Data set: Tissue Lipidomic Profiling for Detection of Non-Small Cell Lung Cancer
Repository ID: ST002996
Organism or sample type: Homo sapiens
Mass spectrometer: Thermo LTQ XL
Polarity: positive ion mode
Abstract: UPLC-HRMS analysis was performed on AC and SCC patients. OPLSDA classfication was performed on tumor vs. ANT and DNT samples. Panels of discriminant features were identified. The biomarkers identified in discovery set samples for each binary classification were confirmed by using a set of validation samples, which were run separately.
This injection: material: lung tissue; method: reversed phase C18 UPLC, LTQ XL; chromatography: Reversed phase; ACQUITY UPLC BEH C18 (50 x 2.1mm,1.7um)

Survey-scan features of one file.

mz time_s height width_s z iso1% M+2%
663.4598 908 3.9e3 20 - - -
101.0704 908 3.6e3 29 - - -
172.1520 908 3.4e3 41 - - -
672.5893 908 3.2e3 10 - - -
422.3060 908 2.8e3 15 - - -
149.0236 908 2.8e3 6 - - -
852.6909 908 2.5e3 7 - - -
523.6041 908 1.8e3 5 - - -
195.1376 908 1.7e3 8 - - -
74.0959 908 1.7e3 9 - - -
166.0857 908 1.7e3 7 - - -
85.0582 909 2.5e4 18 - - -
810.6779 909 1.9e4 6 1 47 -
146.0813 909 5.2e3 5 - - -
691.6031 909 3.8e3 11 - - -
782.6119 909 3.2e3 6 - - -
100.0751 909 2.9e3 23 - - -
808.6179 909 2.8e3 9 - - -
414.2680 909 2.5e3 24 - - -
336.3252 909 1.8e3 8 - - -
79.0747 910 5.6e4 64 - - -
71.9409 910 1.2e4 5 - - -
663.4498 910 9.8e3 9 1 43 -
832.6618 910 8.2e3 7 1 63 -
811.6930 910 7.3e3 7 - - -
151.0966 910 5.3e3 10 - - -
967.0001 910 3.4e3 8 - - -
428.3826 910 2.8e3 21 - - -
782.6016 910 2.8e3 11 - - -
315.7582 910 2.1e3 8 - - -
125.9858 910 2.0e3 14 - - -
784.6616 911 1.1e4 7 1 48 -
648.5885 911 6.8e3 6 1 39 -
681.4795 911 5.2e3 35 - - -
522.6017 911 4.1e3 19 - - -
204.1223 911 2.3e3 6 - - -
246.1698 911 2.2e3 17 - - -
121.1198 912 1.2e4 16 - - -
815.7076 912 5.2e3 8 1 59 -
806.6451 912 5.0e3 9 - - -
